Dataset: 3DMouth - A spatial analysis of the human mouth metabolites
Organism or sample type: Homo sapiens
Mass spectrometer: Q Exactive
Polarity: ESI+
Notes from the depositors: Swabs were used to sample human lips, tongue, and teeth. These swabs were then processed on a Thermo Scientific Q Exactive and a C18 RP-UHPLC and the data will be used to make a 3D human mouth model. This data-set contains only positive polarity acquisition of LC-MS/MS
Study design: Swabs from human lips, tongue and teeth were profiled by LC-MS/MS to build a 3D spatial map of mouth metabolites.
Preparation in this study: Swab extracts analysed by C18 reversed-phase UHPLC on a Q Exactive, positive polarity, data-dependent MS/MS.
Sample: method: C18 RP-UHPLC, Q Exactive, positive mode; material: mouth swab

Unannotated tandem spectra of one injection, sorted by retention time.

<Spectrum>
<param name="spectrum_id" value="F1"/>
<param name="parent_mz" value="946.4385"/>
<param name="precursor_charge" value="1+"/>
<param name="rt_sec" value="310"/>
<masses>111.0443 155.0702 156.0735 173.0808 217.1069 219.0762 261.1330 281.1129 433.2065 649.3065</masses>
<heights>18 100 8 30 40 45 9 7 20 8</heights>
</Spectrum>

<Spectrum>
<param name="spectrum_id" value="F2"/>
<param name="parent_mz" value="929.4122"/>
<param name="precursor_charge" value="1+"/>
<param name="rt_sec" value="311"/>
<masses>83.0497 111.0443 155.0702 156.0736 173.0809 217.1069 219.0762 261.1329 389.1802 433.2066</masses>
<heights>7 20 100 8 30 34 44 7 5 14</heights>
</Spectrum>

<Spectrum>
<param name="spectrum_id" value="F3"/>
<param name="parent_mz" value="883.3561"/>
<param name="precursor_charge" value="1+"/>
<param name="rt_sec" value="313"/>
<masses>111.0443 155.0701 173.0807 217.1069 219.0762 261.1326 389.1795 433.2061 649.3058 883.3572</masses>
<heights>6 33 12 12 5 3 4 6 2 100</heights>
</Spectrum>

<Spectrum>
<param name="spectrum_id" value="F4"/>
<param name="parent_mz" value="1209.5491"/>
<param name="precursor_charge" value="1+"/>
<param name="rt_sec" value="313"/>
<masses>111.0453 155.0725 156.0756 217.1083 473.2050 543.2520 689.3176 759.3474 905.4103 1209.5493</masses>
<heights>1 7 1 2 1 3 3 3 3 100</heights>
</Spectrum>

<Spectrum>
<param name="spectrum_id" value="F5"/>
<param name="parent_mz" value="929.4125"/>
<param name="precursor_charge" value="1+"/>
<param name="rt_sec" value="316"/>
<masses>83.0497 111.0443 155.0702 156.0736 173.0808 217.1069 219.0762 261.1331 433.2066 649.3064</masses>
<heights>7 17 100 8 29 35 38 7 15 6</heights>
</Spectrum>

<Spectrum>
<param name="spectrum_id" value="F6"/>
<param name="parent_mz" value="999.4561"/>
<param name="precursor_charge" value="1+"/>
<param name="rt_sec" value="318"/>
<masses>111.0443 129.0547 149.0709 155.0702 173.0808 193.0971 217.1069 259.1075 365.1703 401.1801</masses>
<heights>39 15 16 100 46 27 35 44 23 30</heights>
</Spectrum>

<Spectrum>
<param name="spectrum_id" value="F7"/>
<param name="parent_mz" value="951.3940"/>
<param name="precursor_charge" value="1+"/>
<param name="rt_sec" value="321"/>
<masses>155.0701 219.0798 486.1899 689.3105 759.3527 907.4056 908.4095 951.3932</masses>
<heights>1 1 1 1 1 2 1 100</heights>
</Spectrum>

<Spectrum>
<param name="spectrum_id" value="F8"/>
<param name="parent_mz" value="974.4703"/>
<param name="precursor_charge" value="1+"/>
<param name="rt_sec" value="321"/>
<masses>111.0443 155.0701 173.0808 217.1068 219.0762 261.1328 281.1127 433.2064 435.1749 649.3057</masses>
<heights>18 100 31 43 47 10 10 25 7 11</heights>
</Spectrum>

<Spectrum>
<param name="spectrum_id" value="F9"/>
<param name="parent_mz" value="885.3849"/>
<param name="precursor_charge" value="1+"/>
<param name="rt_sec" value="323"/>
<masses>111.0443 155.0702 156.0736 173.0807 217.1069 219.0762 261.1330 281.1129 389.1802 433.2065</masses>
<heights>16 100 10 32 36 46 8 7 13 12</heights>
</Spectrum>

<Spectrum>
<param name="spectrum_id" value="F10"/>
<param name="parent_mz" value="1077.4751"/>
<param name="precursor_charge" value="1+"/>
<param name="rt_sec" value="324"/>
<masses>111.0442 149.0708 155.0700 173.0807 193.0970 217.1068 219.0761 259.1073 365.1700 433.2061</masses>
<heights>21 31 100 27 26 33 33 34 18 11</heights>
</Spectrum>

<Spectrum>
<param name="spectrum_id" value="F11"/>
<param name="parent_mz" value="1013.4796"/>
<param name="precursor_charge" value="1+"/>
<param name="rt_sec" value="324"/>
<masses>111.0443 155.0701 173.0807 193.0970 217.1068 231.1125 251.0798 259.1074 303.1334 361.1165</masses>
<heights>21 100 23 16 22 15 22 43 14 25</heights>
</Spectrum>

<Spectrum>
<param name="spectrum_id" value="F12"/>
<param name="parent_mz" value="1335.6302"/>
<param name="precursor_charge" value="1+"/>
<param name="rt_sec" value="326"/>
<masses>83.0505 111.0443 149.0710 155.0701 173.0808 193.0971 217.1069 259.1074 365.1696 433.2061</masses>
<heights>8 19 9 100 26 16 28 30 11 12</heights>
</Spectrum>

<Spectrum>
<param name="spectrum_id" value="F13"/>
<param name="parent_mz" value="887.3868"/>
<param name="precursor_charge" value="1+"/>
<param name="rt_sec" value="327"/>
<masses>155.0703 887.3875</masses>
<heights>1 100</heights>
</Spectrum>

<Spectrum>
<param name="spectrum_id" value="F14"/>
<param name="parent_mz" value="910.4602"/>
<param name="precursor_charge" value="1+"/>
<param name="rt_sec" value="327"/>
<masses>83.0497 111.0443 155.0701 156.0735 173.0808 217.1068 389.1801 433.2066 865.4056 866.4083</masses>
<heights>6 15 100 9 24 24 5 8 16 4</heights>
</Spectrum>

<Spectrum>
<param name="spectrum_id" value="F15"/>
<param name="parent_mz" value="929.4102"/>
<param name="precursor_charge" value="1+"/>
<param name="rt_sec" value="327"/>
<masses>111.0443 155.0702 156.0736 173.0809 217.1069 219.0762 261.1328 281.1129 433.2064 649.3057</masses>
<heights>19 100 9 28 36 46 8 7 18 7</heights>
</Spectrum>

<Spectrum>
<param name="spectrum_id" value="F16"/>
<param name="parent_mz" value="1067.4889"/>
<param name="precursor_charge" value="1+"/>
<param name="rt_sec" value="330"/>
<masses>83.0497 111.0443 129.0547 155.0701 173.0807 185.0807 200.2371 217.1068 401.1801 433.2065</masses>
<heights>10 34 15 100 42 9 14 31 23 12</heights>
</Spectrum>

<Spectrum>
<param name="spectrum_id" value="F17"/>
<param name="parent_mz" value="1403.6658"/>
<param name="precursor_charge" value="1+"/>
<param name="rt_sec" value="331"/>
<masses>83.0496 111.0442 155.0701 156.0735 173.0807 217.1068 261.1329 389.1799 433.2065 649.3055</masses>
<heights>7 16 100 7 25 30 9 5 13 8</heights>
</Spectrum>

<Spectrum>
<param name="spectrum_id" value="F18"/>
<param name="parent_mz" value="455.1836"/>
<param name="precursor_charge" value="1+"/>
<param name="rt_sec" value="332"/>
<masses>83.0497 111.0443 129.0545 155.0701 156.0735 173.0807 208.1015 217.1068 261.1021 455.1881</masses>
<heights>4 10 3 31 3 10 7 7 4 100</heights>
</Spectrum>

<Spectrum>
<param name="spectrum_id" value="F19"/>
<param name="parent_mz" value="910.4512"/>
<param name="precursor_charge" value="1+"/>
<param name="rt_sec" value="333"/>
<masses>83.0496 111.0443 155.0702 156.0736 173.0808 217.1069 261.1331 389.1802 433.2064 865.4057</masses>
<heights>7 15 100 10 25 25 5 6 7 12</heights>
</Spectrum>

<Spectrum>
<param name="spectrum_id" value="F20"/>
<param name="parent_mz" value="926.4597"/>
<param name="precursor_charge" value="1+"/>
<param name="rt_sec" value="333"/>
<masses>83.0497 111.0443 155.0702 156.0736 173.0807 217.1069 261.1330 389.1800 433.2065 909.4315</masses>
<heights>6 17 100 7 29 27 6 6 9 8</heights>
</Spectrum>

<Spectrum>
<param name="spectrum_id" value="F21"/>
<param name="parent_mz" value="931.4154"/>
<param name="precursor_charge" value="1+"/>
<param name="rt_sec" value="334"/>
<masses>111.0445 114.0928 129.0562 155.0701 156.0735 173.0809 217.1066 219.0766 270.3196 931.4135</masses>
<heights>6 3 2 28 6 10 9 5 3 100</heights>
</Spectrum>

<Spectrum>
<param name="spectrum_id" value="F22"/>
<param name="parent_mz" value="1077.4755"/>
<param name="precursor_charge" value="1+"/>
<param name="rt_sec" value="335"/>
<masses>111.0443 149.0709 155.0701 173.0807 193.0970 217.1068 219.0762 259.1074 365.1702 433.2064</masses>
<heights>22 30 100 25 25 30 34 33 21 10</heights>
</Spectrum>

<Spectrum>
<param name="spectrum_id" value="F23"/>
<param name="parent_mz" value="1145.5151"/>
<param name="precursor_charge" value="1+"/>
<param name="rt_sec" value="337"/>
<masses>83.0497 111.0443 129.0547 155.0701 156.0735 173.0808 217.1069 219.0762 261.1329 433.2064</masses>
<heights>7 18 6 100 7 28 31 36 6 11</heights>
</Spectrum>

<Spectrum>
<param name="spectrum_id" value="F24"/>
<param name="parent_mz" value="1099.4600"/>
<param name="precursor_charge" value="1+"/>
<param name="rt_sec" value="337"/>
<masses>111.0443 155.0701 173.0811 217.1071 219.0765 389.1884 433.2159 925.4340 926.4357 1099.4568</masses>
<heights>5 26 6 10 8 3 4 2 2 100</heights>
</Spectrum>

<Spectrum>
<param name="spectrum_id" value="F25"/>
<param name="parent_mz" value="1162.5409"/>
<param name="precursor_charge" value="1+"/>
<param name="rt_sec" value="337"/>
<masses>83.0497 111.0443 155.0701 156.0735 173.0808 217.1069 219.0762 261.1330 433.2065 649.3062</masses>
<heights>6 17 100 8 27 35 37 7 13 7</heights>
</Spectrum>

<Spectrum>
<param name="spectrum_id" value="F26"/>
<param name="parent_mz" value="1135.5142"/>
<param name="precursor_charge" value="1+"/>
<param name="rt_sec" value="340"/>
<masses>103.0767 155.0705 156.0759 270.3154 271.3238 469.2127 473.2073 615.2720 689.3144 1135.5135</masses>
<heights>1 4 1 5 2 1 2 1 1 100</heights>
</Spectrum>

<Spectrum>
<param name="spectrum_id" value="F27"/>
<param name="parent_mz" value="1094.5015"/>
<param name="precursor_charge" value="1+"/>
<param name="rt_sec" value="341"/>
<masses>111.0443 149.0709 155.0702 173.0809 193.0970 217.1069 219.0763 259.1076 365.1703 433.2061</masses>
<heights>22 31 100 28 26 36 35 36 22 14</heights>
</Spectrum>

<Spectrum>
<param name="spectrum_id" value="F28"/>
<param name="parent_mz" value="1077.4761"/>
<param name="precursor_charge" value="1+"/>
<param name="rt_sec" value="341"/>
<masses>111.0443 149.0709 155.0701 173.0807 193.0971 217.1069 219.0762 259.1074 365.1703 433.2061</masses>
<heights>23 33 100 29 25 33 34 35 19 13</heights>
</Spectrum>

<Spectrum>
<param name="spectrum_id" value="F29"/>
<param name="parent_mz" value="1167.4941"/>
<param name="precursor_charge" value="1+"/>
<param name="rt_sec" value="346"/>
<masses>111.0454 155.0701 156.0754 173.0834 217.1103 219.0769 759.3533 1123.4968 1124.5231 1167.4929</masses>
<heights>1 6 1 1 1 2 1 2 1 100</heights>
</Spectrum>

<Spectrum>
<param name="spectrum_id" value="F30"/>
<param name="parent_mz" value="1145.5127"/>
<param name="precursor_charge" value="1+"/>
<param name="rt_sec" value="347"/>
<masses>83.0496 111.0442 155.0701 156.0734 173.0807 217.1068 219.0761 261.1328 325.1389 433.2063</masses>
<heights>7 18 100 8 26 32 38 7 6 12</heights>
</Spectrum>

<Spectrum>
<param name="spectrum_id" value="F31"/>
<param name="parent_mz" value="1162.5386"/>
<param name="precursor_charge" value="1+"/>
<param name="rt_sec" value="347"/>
<masses>83.0496 111.0442 155.0701 156.0735 173.0807 217.1068 219.0761 261.1328 433.2064 649.3054</masses>
<heights>6 18 100 8 26 34 38 7 14 6</heights>
</Spectrum>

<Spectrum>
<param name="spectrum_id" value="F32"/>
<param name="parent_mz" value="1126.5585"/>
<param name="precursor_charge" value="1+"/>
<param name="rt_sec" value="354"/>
<masses>83.0497 111.0443 127.0754 129.0547 155.0701 156.0735 173.0807 217.1068 389.1800 433.2062</masses>
<heights>7 15 5 5 100 10 22 22 5 5</heights>
</Spectrum>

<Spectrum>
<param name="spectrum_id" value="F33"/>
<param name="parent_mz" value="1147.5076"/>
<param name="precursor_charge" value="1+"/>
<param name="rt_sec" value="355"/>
<masses>83.0502 103.0766 111.0445 155.0703 156.0759 157.0772 173.0831 217.1068 219.0800 1147.5129</masses>
<heights>3 4 16 64 17 3 17 17 9 100</heights>
</Spectrum>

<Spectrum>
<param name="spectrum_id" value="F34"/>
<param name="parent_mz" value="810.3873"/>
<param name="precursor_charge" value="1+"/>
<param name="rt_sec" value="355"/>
<masses>103.0757 111.0443 147.1015 155.0702 156.0736 173.0807 217.1068 261.1336 389.1804 433.2059</masses>
<heights>45 19 10 100 8 34 29 8 7 16</heights>
</Spectrum>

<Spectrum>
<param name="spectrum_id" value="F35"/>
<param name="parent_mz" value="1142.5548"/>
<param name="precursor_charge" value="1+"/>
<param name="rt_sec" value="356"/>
<masses>83.0497 111.0443 129.0547 155.0702 156.0736 173.0807 217.1068 261.1329 389.1802 433.2066</masses>
<heights>6 16 5 100 7 25 26 6 6 8</heights>
</Spectrum>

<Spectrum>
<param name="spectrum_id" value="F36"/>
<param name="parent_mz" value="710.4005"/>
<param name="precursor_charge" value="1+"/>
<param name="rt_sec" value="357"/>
<masses>89.0602 103.0757 111.0443 147.1015 155.0702 173.0808 195.0502 217.1069 221.0657 225.0426</masses>
<heights>10 100 8 26 33 11 30 11 9 13</heights>
</Spectrum>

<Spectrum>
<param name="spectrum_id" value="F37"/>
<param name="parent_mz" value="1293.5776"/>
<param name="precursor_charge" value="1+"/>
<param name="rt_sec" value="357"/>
<masses>111.0443 149.0708 155.0701 173.0808 193.0970 217.1069 219.0762 259.1074 365.1702 433.2061</masses>
<heights>21 26 100 26 23 29 30 31 15 9</heights>
</Spectrum>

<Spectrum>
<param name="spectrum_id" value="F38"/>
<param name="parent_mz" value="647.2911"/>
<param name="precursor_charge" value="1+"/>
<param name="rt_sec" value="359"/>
<masses>83.0497 103.0757 111.0443 127.0755 129.0546 149.0710 155.0702 156.0735 173.0808 217.1069</masses>
<heights>7 12 17 5 5 4 100 11 24 28</heights>
</Spectrum>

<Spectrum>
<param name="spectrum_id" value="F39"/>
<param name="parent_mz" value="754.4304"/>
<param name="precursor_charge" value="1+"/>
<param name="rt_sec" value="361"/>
<masses>89.0602 103.0757 111.0443 147.1015 149.0708 155.0702 173.0807 217.1069 219.0763 397.2117</masses>
<heights>16 100 19 30 12 86 27 27 15 12</heights>
</Spectrum>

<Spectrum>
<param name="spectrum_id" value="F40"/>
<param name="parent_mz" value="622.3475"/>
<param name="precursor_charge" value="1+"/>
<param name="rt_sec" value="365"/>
<masses>89.0602 103.0757 111.0443 147.0471 147.1015 155.0702 173.0808 217.1069 237.0790 255.0896</masses>
<heights>7 100 7 13 28 28 10 11 14 6</heights>
</Spectrum>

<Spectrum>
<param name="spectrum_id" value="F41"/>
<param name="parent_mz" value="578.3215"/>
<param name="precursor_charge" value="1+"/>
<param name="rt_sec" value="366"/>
<masses>89.0602 103.0757 104.0790 147.0471 147.1015 155.0701 195.0502 237.0790 255.0895 281.1053</masses>
<heights>5 100 6 6 24 9 8 16 7 6</heights>
</Spectrum>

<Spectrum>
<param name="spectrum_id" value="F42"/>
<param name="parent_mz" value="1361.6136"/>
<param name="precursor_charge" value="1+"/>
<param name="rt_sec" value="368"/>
<masses>83.0496 111.0442 155.0701 156.0735 173.0808 217.1068 219.0762 261.1329 389.1801 433.2064</masses>
<heights>7 17 100 7 24 28 33 6 6 11</heights>
</Spectrum>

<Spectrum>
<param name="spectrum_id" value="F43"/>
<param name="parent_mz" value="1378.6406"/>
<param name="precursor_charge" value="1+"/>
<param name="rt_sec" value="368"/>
<masses>83.0496 111.0442 155.0701 156.0735 173.0807 217.1068 219.0762 261.1329 325.1386 433.2064</masses>
<heights>6 16 100 6 24 28 33 6 5 10</heights>
</Spectrum>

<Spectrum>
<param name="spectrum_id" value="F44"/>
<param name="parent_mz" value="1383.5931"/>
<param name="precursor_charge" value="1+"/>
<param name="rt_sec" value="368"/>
<masses>83.0500 111.0452 155.0702 156.0749 173.0825 217.1084 218.1114 219.0777 339.2905 1383.5952</masses>
<heights>2 5 25 6 8 7 2 5 2 100</heights>
</Spectrum>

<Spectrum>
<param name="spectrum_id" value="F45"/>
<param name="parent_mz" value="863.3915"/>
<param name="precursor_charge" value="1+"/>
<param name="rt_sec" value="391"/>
<masses>83.0497 111.0443 129.0547 149.0710 155.0702 156.0736 173.0808 217.1069 389.1803 433.2067</masses>
<heights>7 18 6 6 100 12 23 25 5 6</heights>
</Spectrum>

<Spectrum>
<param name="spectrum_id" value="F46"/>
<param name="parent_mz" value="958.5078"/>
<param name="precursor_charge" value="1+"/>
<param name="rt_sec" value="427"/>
<masses>103.0757 111.0442 147.1014 155.0701 173.0807 217.1069 283.0301 285.0091 297.0457 298.0461</masses>
<heights>93 12 21 51 13 13 22 26 100 28</heights>
</Spectrum>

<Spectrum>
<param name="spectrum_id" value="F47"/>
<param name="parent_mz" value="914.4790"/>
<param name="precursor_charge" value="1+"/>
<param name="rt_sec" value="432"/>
<masses>103.0757 111.0443 147.1015 155.0701 173.0807 217.1069 283.0299 285.0091 297.0456 298.0463</masses>
<heights>82 14 17 56 13 12 24 23 100 26</heights>
</Spectrum>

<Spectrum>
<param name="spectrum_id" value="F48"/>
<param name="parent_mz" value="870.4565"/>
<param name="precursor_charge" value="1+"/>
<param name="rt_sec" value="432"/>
<masses>103.0757 111.0441 147.1013 155.0701 173.0807 217.1067 283.0298 285.0093 297.0455 298.0463</masses>
<heights>97 14 18 61 19 17 19 16 100 27</heights>
</Spectrum>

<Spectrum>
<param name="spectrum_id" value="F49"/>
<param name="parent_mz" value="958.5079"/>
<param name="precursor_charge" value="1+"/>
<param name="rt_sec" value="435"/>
<masses>103.0757 111.0443 147.1014 155.0701 173.0809 217.1069 283.0301 285.0087 297.0457 298.0462</masses>
<heights>100 12 20 53 13 11 22 23 96 26</heights>
</Spectrum>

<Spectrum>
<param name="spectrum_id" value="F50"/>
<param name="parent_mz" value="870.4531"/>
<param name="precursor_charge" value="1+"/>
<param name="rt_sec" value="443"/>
<masses>103.0757 111.0443 147.1015 155.0702 173.0808 217.1069 283.0299 285.0090 297.0457 298.0462</masses>
<heights>69 23 16 100 25 22 13 11 68 19</heights>
</Spectrum>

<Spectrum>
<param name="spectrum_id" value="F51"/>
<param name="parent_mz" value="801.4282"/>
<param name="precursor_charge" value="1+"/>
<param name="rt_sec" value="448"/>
<masses>103.0757 111.0443 133.0875 147.0472 147.1013 155.0701 173.0807 217.1071 281.2469 801.4265</masses>
<heights>28 3 3 2 6 11 3 4 5 100</heights>
</Spectrum>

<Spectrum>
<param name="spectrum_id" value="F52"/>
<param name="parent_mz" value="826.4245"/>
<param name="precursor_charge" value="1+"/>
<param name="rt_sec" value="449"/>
<masses>89.0602 103.0757 133.0860 147.1015 155.0701 173.0810 283.0304 285.0140 297.0457 298.0465</masses>
<heights>16 100 10 20 29 10 14 14 77 21</heights>
</Spectrum>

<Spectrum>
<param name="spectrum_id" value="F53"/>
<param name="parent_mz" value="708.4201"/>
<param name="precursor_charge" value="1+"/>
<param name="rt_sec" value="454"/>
<masses>89.0602 103.0757 104.0790 147.0471 147.1014 207.0866 221.0839 239.0947 240.0951 708.4199</masses>
<heights>11 100 5 13 25 6 5 30 7 7</heights>
</Spectrum>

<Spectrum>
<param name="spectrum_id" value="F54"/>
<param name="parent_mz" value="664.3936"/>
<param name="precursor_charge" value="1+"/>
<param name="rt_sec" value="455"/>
<masses>89.0602 103.0757 104.0789 133.0859 147.0471 147.1014 155.0701 207.0865 239.0946 664.3949</masses>
<heights>9 100 5 5 12 25 6 6 25 8</heights>
</Spectrum>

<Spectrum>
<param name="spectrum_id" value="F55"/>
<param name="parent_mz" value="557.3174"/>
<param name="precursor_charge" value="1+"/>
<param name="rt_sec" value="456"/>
<masses>89.0602 95.0163 103.0757 104.0790 147.0470 147.1014 167.0553 181.0710 191.0731 207.0865</masses>
<heights>9 9 100 5 18 14 5 7 5 5</heights>
</Spectrum>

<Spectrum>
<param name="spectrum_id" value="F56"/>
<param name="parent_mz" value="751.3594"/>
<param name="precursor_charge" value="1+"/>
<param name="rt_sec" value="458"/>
<masses>89.0602 103.0757 133.0859 147.1015 193.0970 239.0946 299.0613 300.0618 301.0594 315.1797</masses>
<heights>21 72 13 18 7 17 100 29 9 7</heights>
</Spectrum>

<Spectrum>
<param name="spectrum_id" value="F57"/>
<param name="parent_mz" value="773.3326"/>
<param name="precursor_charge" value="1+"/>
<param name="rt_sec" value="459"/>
<masses>89.0601 103.0757 133.0859 147.1014 155.0702 173.0831 301.0591 302.0592 303.0625 773.3401</masses>
<heights>6 35 3 8 11 3 4 4 5 100</heights>
</Spectrum>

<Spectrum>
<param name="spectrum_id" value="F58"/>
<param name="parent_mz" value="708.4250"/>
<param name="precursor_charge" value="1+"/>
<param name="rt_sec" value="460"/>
<masses>89.0602 103.0757 104.0790 133.0859 147.0471 147.1014 239.0946 299.0613 300.0619 301.0590</masses>
<heights>17 100 7 10 9 25 25 48 38 26</heights>
</Spectrum>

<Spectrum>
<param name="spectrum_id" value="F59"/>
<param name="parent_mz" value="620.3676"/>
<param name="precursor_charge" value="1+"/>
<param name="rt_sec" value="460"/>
<masses>89.0601 103.0757 104.0789 147.0470 147.1014 181.0709 207.0865 239.0946 251.1126 620.3671</masses>
<heights>5 100 5 11 29 5 10 23 10 8</heights>
</Spectrum>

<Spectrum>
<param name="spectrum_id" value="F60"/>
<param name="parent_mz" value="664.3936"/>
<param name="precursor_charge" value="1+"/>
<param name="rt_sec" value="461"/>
<masses>89.0602 103.0757 104.0790 147.0471 147.1014 207.0865 239.0947 240.0953 251.1126 664.3934</masses>
<heights>8 100 5 11 25 6 25 5 6 8</heights>
</Spectrum>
